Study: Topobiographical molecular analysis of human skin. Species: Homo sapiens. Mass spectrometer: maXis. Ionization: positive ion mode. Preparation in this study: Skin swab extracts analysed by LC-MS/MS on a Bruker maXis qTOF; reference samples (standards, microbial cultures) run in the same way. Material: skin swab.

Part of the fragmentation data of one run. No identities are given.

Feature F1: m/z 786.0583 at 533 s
strong (>30%): 783.5726 783.0733 784.0739 786.0515
medium (5-30%): 782.6041 173.1523 231.1933 115.1109
weak (<5%): 782.0964 116.1142 117.0925 371.2437 175.1294 783.9010

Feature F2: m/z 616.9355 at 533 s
strong (>30%): 616.9272 608.9141
medium (5-30%): 173.1526 611.9641 613.9336 231.1917 115.1095 608.4200 613.4228 447.8733 174.1553 614.4604 612.4757 233.1698

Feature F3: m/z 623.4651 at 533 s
strong (>30%): 620.4846 620.9857 623.4631 621.4845
medium (5-30%): 611.9661 612.4668 619.9125 173.1501 612.9675 597.9539 301.2245 620.4164
weak (<5%): 231.1973 619.4365

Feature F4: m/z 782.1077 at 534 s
strong (>30%): 780.5937
medium (5-30%): 173.1525 782.0995 115.1106 117.0899 233.1732 772.0888 231.1927
weak (<5%): 175.1326 241.2061 232.1992

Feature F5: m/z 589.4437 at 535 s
strong (>30%): 173.1527 233.1722 175.1310 115.1101 117.0913
medium (5-30%): 231.1923 349.2574 291.2141 589.4358 289.2384 203.1650 523.3834 465.3379 101.0954

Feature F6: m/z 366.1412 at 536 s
strong (>30%): 366.1367
medium (5-30%): 129.9882 282.1281 283.8271 243.1065

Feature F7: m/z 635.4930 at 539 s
strong (>30%): 635.4871
medium (5-30%): 626.9702 627.9838 627.4737 173.1534 629.9493 233.1730 629.4470 174.1533 633.4307 632.4744 189.0409
weak (<5%): 249.1189 336.7633

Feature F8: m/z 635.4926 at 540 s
strong (>30%): 635.4894
medium (5-30%): 626.9752 627.4798 173.1528 117.0901 115.1103 231.1972
weak (<5%): 627.9796 175.1305 629.9563 299.2333 628.4730 270.2209 387.2714

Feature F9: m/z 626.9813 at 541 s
strong (>30%): 626.9761 298.7414 173.1521 269.7160 175.1322
medium (5-30%): 233.1712 624.7959 231.1963 115.1100 117.0904 540.4037 301.7161 327.7578 241.1973

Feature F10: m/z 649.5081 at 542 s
strong (>30%): 649.5061
medium (5-30%): 645.9543 646.4581 646.9587 337.1013 173.1531 640.9895 637.9402 641.4953 627.4719 647.9393
weak (<5%): 117.0949 309.2029 337.2495

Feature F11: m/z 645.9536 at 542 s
strong (>30%): 645.9579 173.1568 115.1075 642.4576
medium (5-30%): 337.0939 643.4821 117.0901 232.1774 454.7738 627.5403 638.4539 280.1784 637.4470 310.2117

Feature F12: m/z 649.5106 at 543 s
strong (>30%): 649.5051
medium (5-30%): 645.9520 646.9543 646.4606 337.1023 640.9920 641.4920 647.4546 173.1510 338.1043 637.9416
weak (<5%): 115.1111 370.7836 231.1950

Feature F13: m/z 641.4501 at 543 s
strong (>30%): 638.4685 637.9676 638.9709
medium (5-30%): 641.4467 639.4736 629.9575 173.1523 629.4546 115.1112
weak (<5%): 243.1734 630.4567 214.1529 301.2151

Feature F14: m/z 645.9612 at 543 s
strong (>30%): 645.9521
medium (5-30%): 642.4520 115.1115 637.4489 641.9610 640.9802 637.9372 173.1481 642.9503 117.0890 337.1128 638.4443 251.1727 311.7612

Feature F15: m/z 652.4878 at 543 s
strong (>30%): 649.5032 650.0058 652.4866 650.5087
medium (5-30%): 337.1046 641.4929 231.1965 648.9326 115.1114 640.9952 649.4391 173.1517
weak (<5%): 650.4259 521.3903

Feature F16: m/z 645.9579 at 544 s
strong (>30%): 645.9522
medium (5-30%): 642.4546 173.1539 117.0904 641.9493 115.1090 640.9945 642.9373 365.1335 233.1718 641.4769 289.2388 251.0590 349.9184

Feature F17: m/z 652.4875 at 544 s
strong (>30%): 650.0057 649.5049 652.4828 650.5057
medium (5-30%): 648.9311 649.4327 173.1509 337.1023 626.9772 115.1110 649.9296 641.9897 231.2000 627.4771

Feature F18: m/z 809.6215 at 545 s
strong (>30%): 809.6170
medium (5-30%): 173.1540 231.1903 233.1769 115.1129 801.6251 801.1111 175.1315 347.2738 806.1083 499.4073 159.1676 370.2762 755.2091

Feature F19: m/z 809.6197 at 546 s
strong (>30%): 809.6155
medium (5-30%): 173.1514 175.1320 115.1120 117.0890 801.0935 385.8212 801.6019 231.1962 371.2352 640.9311 641.4435
weak (<5%): 597.9587 806.2329

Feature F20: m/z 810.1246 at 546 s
strong (>30%): 810.1130
medium (5-30%): 173.1505 115.1098 233.1752 175.1263 174.1561 808.5935 117.0939 640.4480 487.3298 369.2612 648.4345 349.2567 429.7476

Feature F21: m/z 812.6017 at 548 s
strong (>30%): 810.1135 809.6138 812.5924 810.6180
medium (5-30%): 173.1522 115.1102 231.1956 117.0901 115.0711 157.1201 357.2796 371.2442 176.1331
weak (<5%): 289.2388

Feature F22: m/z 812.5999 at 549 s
strong (>30%): 810.1152 809.6112 812.5929 810.6172
medium (5-30%): 173.1520 231.1950 117.0903 801.6180 115.1089
weak (<5%): 233.1732 270.2307 405.3188 371.2538 801.1089

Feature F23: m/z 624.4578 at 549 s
strong (>30%): 173.1533 622.9408 269.7175 231.1916 621.4736 620.9628 233.1767 621.9548 174.1560 298.7358 175.1349 299.7282 117.0900 270.7124

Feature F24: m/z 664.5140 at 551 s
strong (>30%): 664.5104
medium (5-30%): 173.1545 117.0892 272.2022 657.0048 298.7419 656.4985 657.4954 655.9915 212.1730 115.1096
weak (<5%): 301.7260 329.2500 502.9105

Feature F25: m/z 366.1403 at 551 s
strong (>30%): 366.1382
medium (5-30%): 174.0063 105.0312 244.0957 129.9875

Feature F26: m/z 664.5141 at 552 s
strong (>30%): 664.5109
medium (5-30%): 655.9984 656.4974 115.1122 117.0906
weak (<5%): 658.4782 173.1539 231.1932 657.0073 662.5052 175.1314 658.8294 107.9672 298.7410

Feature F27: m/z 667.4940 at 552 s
strong (>30%): 664.5089 665.0151 667.4879 665.5155
medium (5-30%): 658.4761 115.1101 655.9954 173.1522 117.0901 327.7654 289.2346 656.9917 231.1919 175.1311

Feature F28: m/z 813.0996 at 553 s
strong (>30%): 810.1180 810.6199 809.6173 813.0944
medium (5-30%): 811.1254 173.1531 117.0901 115.1105 231.1937 233.1707 801.6072
weak (<5%): 234.1728 175.1346 214.1545

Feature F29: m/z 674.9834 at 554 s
strong (>30%): 674.9760 365.1349 337.1000 672.4760 231.1944 339.9604 670.9028 117.0891 163.0973 672.0050 242.1801 631.6060 670.9803 241.2126

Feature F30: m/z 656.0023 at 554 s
strong (>30%): 655.9954 173.1518
medium (5-30%): 327.7596 233.1750 269.7165 301.2153 270.2218 298.7359 231.1948 309.2278 272.1957 117.0889 241.1948 330.2310

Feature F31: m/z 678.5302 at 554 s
strong (>30%): 678.5274 365.1357
medium (5-30%): 337.1042 675.4772 674.9651 675.9803 338.1025 675.5323 676.0358 233.1780 670.0077 223.1392
weak (<5%): 159.1502 343.2820

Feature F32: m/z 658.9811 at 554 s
strong (>30%): 655.9946 656.4980 173.1509 656.9987 658.9742 117.0894 233.1741
medium (5-30%): 298.7387 270.2206 231.1932 299.2424 115.1108 214.1483 269.7159

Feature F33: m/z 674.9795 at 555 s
strong (>30%): 674.9770 337.1031 365.1360 671.4757
medium (5-30%): 117.0911 115.1112 670.0137 666.4666 672.4883 370.8102 670.9612 173.1506 347.2781 625.4198

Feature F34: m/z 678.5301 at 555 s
strong (>30%): 678.5239
medium (5-30%): 365.1335 675.4753 675.9792 337.1032 674.9699 676.4733 173.1491
weak (<5%): 670.5074 338.1035 366.1384 670.0064 115.1106 255.2235

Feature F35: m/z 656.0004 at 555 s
strong (>30%): 655.9937 173.1514
medium (5-30%): 269.7189 231.1946 298.7404 115.1104 233.1727 356.7817 327.7599 117.0899 328.2632 174.1575 270.2198 243.1715

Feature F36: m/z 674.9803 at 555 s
strong (>30%): 674.9715 365.1323
medium (5-30%): 337.1015 672.4826 671.4587 671.9600 670.9518 670.0099 173.1501 117.0937 338.1143 666.4572 496.9129 283.7263

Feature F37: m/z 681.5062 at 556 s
strong (>30%): 678.5239 679.0253 681.5024
medium (5-30%): 679.5281 365.1342 337.1012 173.1525 678.4409 677.9538 679.4595 670.5032 233.1693
weak (<5%): 678.7874 338.1110

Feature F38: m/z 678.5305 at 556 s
strong (>30%): 678.5231
medium (5-30%): 675.4745 674.9720 365.1318 676.4789 173.1506 337.1011 675.9803 670.0107
weak (<5%): 655.9869 670.5073 666.4563 115.1094 117.0881

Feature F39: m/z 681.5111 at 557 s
strong (>30%): 678.5243 679.0257 679.5256
medium (5-30%): 681.5013 365.1342 678.4557 337.1036 670.5096 678.9561
weak (<5%): 173.1541 679.9311 656.4998 115.1073 677.9484

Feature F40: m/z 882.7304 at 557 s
strong (>30%): 145.1213 289.2358 882.7206 217.1779
medium (5-30%): 433.3501 361.2933 290.2369 865.6984 146.1234 505.4027 866.7006 669.4684 434.3563 577.4588

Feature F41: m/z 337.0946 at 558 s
strong (>30%): 151.0957 198.9875 269.8618

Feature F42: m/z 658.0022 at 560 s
strong (>30%): 655.9960 656.4985 173.1527 231.1945 115.1117 298.7399
medium (5-30%): 269.7184 117.0894 327.7590 233.1743 270.2142 658.0037 356.7786 289.2346

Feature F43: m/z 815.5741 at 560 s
strong (>30%): 812.5947 812.0936 813.0945
medium (5-30%): 813.5950 815.5748 173.1519 115.1105
weak (<5%): 811.6179 214.1541 371.2346 427.3024 233.1763 231.1917

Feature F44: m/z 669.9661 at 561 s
strong (>30%): 667.4891 666.9875 669.9656 667.9891
medium (5-30%): 173.1523 658.9773
weak (<5%): 231.1946 658.4730 666.5156 115.1090 666.0192 117.0910

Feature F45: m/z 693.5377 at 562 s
strong (>30%): 693.5283
medium (5-30%): 685.0160 117.0888 188.9233 441.1268 179.9196 628.0568 668.4623 129.9805 180.0744 233.1756 455.8757 522.7370 524.2427

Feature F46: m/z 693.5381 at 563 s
strong (>30%): 693.5320
medium (5-30%): 117.0930 173.1494 692.0310 685.0236 175.1270 686.0345 387.2626 691.4989 690.0084 479.3578 659.4782 685.5121 115.0734

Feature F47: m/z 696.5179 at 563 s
strong (>30%): 693.5309 694.0362 696.5094 694.5327
medium (5-30%): 685.5162 117.0910 685.0079 115.1116 280.2683 365.1432 687.4703 233.1735 241.1990 472.8766

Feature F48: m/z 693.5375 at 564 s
strong (>30%): 693.5298
medium (5-30%): 173.1547 117.0878 233.1753
weak (<5%): 685.5206 685.0181 686.0155 115.1113 231.1944 679.4465 676.6749 115.0720 691.5092 691.2980

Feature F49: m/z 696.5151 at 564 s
strong (>30%): 694.0299 693.5278 696.5074 694.5336
medium (5-30%): 173.1520 685.0135 298.7401 115.1106 685.5173 429.2752 117.0903 243.1740 231.1959 686.0251

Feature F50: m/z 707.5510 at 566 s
strong (>30%): 707.5437 365.1331 703.9919
medium (5-30%): 366.1407 704.5035 173.1522 705.0005 496.2795 233.1731 280.1744 621.3384 704.7125 692.6545 141.1071

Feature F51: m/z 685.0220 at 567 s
strong (>30%): 685.0122 173.1526
medium (5-30%): 298.7411 115.1096 269.7177 231.1908 117.0915 159.1367 272.1949 299.2390 175.1349 233.1720 174.1595 327.7555

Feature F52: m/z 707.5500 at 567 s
strong (>30%): 707.5428 365.1331
medium (5-30%): 704.4929 703.9943 704.9938 366.1440 705.5197 706.0008 117.0889 231.1930 699.5329 173.1543 232.1947 607.3684

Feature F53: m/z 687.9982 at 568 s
strong (>30%): 685.5159 685.0176 231.1940 687.9968 686.0254 117.0886 173.1510
medium (5-30%): 269.7189 115.1099 299.2390 289.2363 270.2232 356.7734 175.1305

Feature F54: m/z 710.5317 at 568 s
strong (>30%): 707.5435 708.0462 710.5253 708.5435
medium (5-30%): 365.1335 173.1524 366.1342 707.4699 699.0187 706.9829 117.0904 706.4644 708.7531 618.4171

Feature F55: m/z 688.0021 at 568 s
strong (>30%): 685.0168 685.5192 173.1519 686.0153 231.1940 115.1098 269.7188
medium (5-30%): 688.0015 117.0901 233.1763 243.1739 175.1292 301.2179 298.7406

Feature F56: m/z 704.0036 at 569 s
strong (>30%): 365.1332 700.4962 699.9830 699.0347 173.1561 115.1111 699.4840 701.5057
medium (5-30%): 699.5251 458.3329 256.0927 328.0747 519.3530 589.9393

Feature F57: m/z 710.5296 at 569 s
strong (>30%): 707.5459 708.0490 708.5505
medium (5-30%): 710.5253 365.1348 706.9783 173.1528 706.4759 707.4753 115.1116 117.0883
weak (<5%): 700.0303 707.9752 366.1417

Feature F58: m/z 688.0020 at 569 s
strong (>30%): 685.5206 685.0186 173.1533 686.0201 231.1942 115.1111
medium (5-30%): 233.1742 269.7189 687.9993 117.0892 298.7396 301.2124 175.1318 289.2358

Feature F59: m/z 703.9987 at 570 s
strong (>30%): 704.0000 173.1511 365.1319
medium (5-30%): 700.4909 699.9919 117.0903 700.9973 115.1130 699.4914 233.1661 366.1383 445.2652 701.5309 173.1788

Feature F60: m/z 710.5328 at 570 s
strong (>30%): 708.0494 707.5482 708.5519 710.5284
medium (5-30%): 115.1104 365.1362 706.4661 706.9805 707.4803 699.5402 173.1525 707.9784 699.0249 347.2821

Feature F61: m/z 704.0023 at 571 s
strong (>30%): 703.9968 699.9886
medium (5-30%): 365.1352 700.4862 173.1507 366.1314 117.0920 701.5249 700.9957 695.4689 699.5521 685.0010
weak (<5%): 685.5135 696.9788

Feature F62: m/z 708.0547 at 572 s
strong (>30%): 708.0482
medium (5-30%): 706.4781 704.9970 365.1341 705.5033 704.4937 173.1522 703.9856 115.1107 366.1373 231.1971
weak (<5%): 699.5529 706.0037 117.0867

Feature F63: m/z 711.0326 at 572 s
strong (>30%): 707.5461 708.0473 708.5491
medium (5-30%): 711.0279 709.0559 117.0917 145.1198 115.1095 347.2611 699.5364 707.9786 173.1522 366.1405 707.7341

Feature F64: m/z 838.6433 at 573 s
strong (>30%): 838.6356
medium (5-30%): 117.0915 836.5757 289.2319 173.1545 495.4521 157.1215 115.1123 836.7335 836.9592 116.1185 836.3093 189.1469 233.1812

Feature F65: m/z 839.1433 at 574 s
strong (>30%): 839.1350
medium (5-30%): 173.1511 233.1735 231.1957 830.6199 175.1346 117.0885 101.0913 837.6052 837.5485 829.1250 830.1044 174.1529 698.4800

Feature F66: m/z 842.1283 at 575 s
strong (>30%): 839.1359 838.6379 839.6302 840.1322 173.1524
medium (5-30%): 115.1127 231.1947 429.2834 519.3375 840.6277 175.1293 233.1775 339.2485 840.5248

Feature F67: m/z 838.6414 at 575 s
strong (>30%): 838.6319
medium (5-30%): 115.1132 173.1517 117.0903 830.1288 289.2355 836.2343
weak (<5%): 221.1418 145.1195 365.1266 830.5909 116.0756 482.3694 115.0710

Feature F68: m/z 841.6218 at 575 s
strong (>30%): 839.1371 838.6355 841.6193 839.6360
medium (5-30%): 173.1513 115.1120 157.1224 837.5340 231.1951 117.0901 830.1188 233.1755 387.2711 836.3435

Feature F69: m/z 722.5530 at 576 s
strong (>30%): 722.5499
medium (5-30%): 173.1522 714.0359 117.0912 719.5134 720.2263 337.1030 721.0302 233.1743 714.5414 716.0898 291.2607 717.0797 329.2352

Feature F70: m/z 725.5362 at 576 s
strong (>30%): 723.0483 722.5516 723.5585 725.5280
medium (5-30%): 115.1115 173.1469 117.0884 233.1739 715.0391 311.2190 714.0252 722.3054 107.9650 420.2914

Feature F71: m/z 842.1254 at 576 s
strong (>30%): 839.1350 839.6356 838.6353
medium (5-30%): 840.1395 842.1159 173.1520 115.1081 117.0906 231.1947 272.1920 233.1713 175.1317 369.7997 291.2145

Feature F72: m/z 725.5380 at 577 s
strong (>30%): 722.5477 723.0501 723.5574
medium (5-30%): 115.1099 173.1518 715.0347 117.0911 722.3180 232.2020 705.4720
weak (<5%): 369.2680 174.1519 231.1965 714.0431

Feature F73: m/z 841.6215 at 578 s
strong (>30%): 838.6346 839.1370 841.6099 839.6361
medium (5-30%): 173.1520 117.0900 115.1109
weak (<5%): 231.1922 837.6238 174.1506 839.2835 116.1175 839.7667 839.0139

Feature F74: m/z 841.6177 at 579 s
strong (>30%): 839.1354 838.6322 841.6115 839.6354
medium (5-30%): 173.1521 117.0909 115.1111 231.1951
weak (<5%): 830.6107 289.2364 175.1300 185.1315 233.1728 371.2358

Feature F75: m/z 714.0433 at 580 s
strong (>30%): 714.0381 173.1510 269.7189
medium (5-30%): 298.7372 233.1737 289.2340 115.1128 347.2812 327.7610 349.2611 424.3197 231.1961 463.3629 117.0908

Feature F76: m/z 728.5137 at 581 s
strong (>30%): 725.5311 725.0284 726.0331
medium (5-30%): 726.5292 728.5130 173.1514
weak (<5%): 115.1106 716.5168 717.0217 724.5539

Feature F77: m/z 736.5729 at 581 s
strong (>30%): 736.5657
medium (5-30%): 733.5170 734.0147 115.1091 733.0038 117.0877 261.1281 729.5594 277.7735 292.2964 233.1699 338.3557 528.4070 628.6149

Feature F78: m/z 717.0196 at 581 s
strong (>30%): 714.5391 714.0346 173.1522 715.0359
medium (5-30%): 298.7369 717.0196 270.2164 231.1953 115.1102 117.0879 233.1730 357.2809 301.2095 385.7972

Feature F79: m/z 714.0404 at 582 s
strong (>30%): 714.0383 173.1513 231.1931
medium (5-30%): 269.7216 115.1108 233.1733 385.8021 298.7364 117.0887 289.2339 299.2428 327.7571 174.1601 365.7766

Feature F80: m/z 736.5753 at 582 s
strong (>30%): 736.5655
medium (5-30%): 733.5099 734.0242 115.1112 733.0161 734.5259 173.1504 729.5420
weak (<5%): 714.0268 716.5206 724.5043 314.1875 573.9442 160.1221

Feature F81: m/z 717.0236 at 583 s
strong (>30%): 714.0365 714.5349 173.1527 715.0406 231.1934
medium (5-30%): 115.1111 717.0187 117.0891 233.1730 298.7366 328.2602 356.7839 159.1362 232.1944

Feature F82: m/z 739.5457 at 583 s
strong (>30%): 736.5646 737.0693 737.5688
medium (5-30%): 739.5472 173.1495 728.0416 736.9832 175.1356 736.4929 117.0894 115.1109 735.8582 735.4766 735.9948

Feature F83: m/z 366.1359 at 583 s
strong (>30%): 366.1381 243.0880
medium (5-30%): 141.1081 355.7550 347.3138

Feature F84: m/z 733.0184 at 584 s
strong (>30%): 733.0161
medium (5-30%): 729.0131 729.5147 728.5458 233.1771 117.0907 115.1118 725.0380 728.0574 173.1501 177.1122 329.1924 714.0327 231.1968

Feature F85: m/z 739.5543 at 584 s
strong (>30%): 736.5676 737.0657 737.5733
medium (5-30%): 739.5482 735.9962 736.4934 173.1504 737.4913 735.4866
weak (<5%): 291.2162 305.0922 438.2885 735.6713 243.1679

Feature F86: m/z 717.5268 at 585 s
strong (>30%): 714.5399 714.0356 173.1518 715.0456 115.1102 231.1940 117.0896 715.5433 233.1709
medium (5-30%): 327.7588 356.7813 175.1322 717.5296 174.1547

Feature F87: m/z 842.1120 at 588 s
strong (>30%): 839.1378 838.6357 839.6407 842.1180 840.1400
medium (5-30%): 173.1527 115.1105 175.1295 117.0902 231.1938 233.1732 291.2172 830.1219
weak (<5%): 234.1769

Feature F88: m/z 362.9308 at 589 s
strong (>30%): 163.0750 158.9630 226.9502 105.0353 151.0943 107.9666 185.1281 184.9767 139.9126 183.0968 275.8787
medium (5-30%): 164.0749

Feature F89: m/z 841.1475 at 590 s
strong (>30%): 839.1354 838.6368 839.6418
medium (5-30%): 173.1524 115.1124 233.1723 117.0890 231.1971 175.1338
weak (<5%): 830.6182 289.2338 554.4237 298.7360 830.1169

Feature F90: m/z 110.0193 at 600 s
strong (>30%): 99.0135 90.0042 100.0139 98.9619 110.0178
medium (5-30%): 98.0191 96.9568
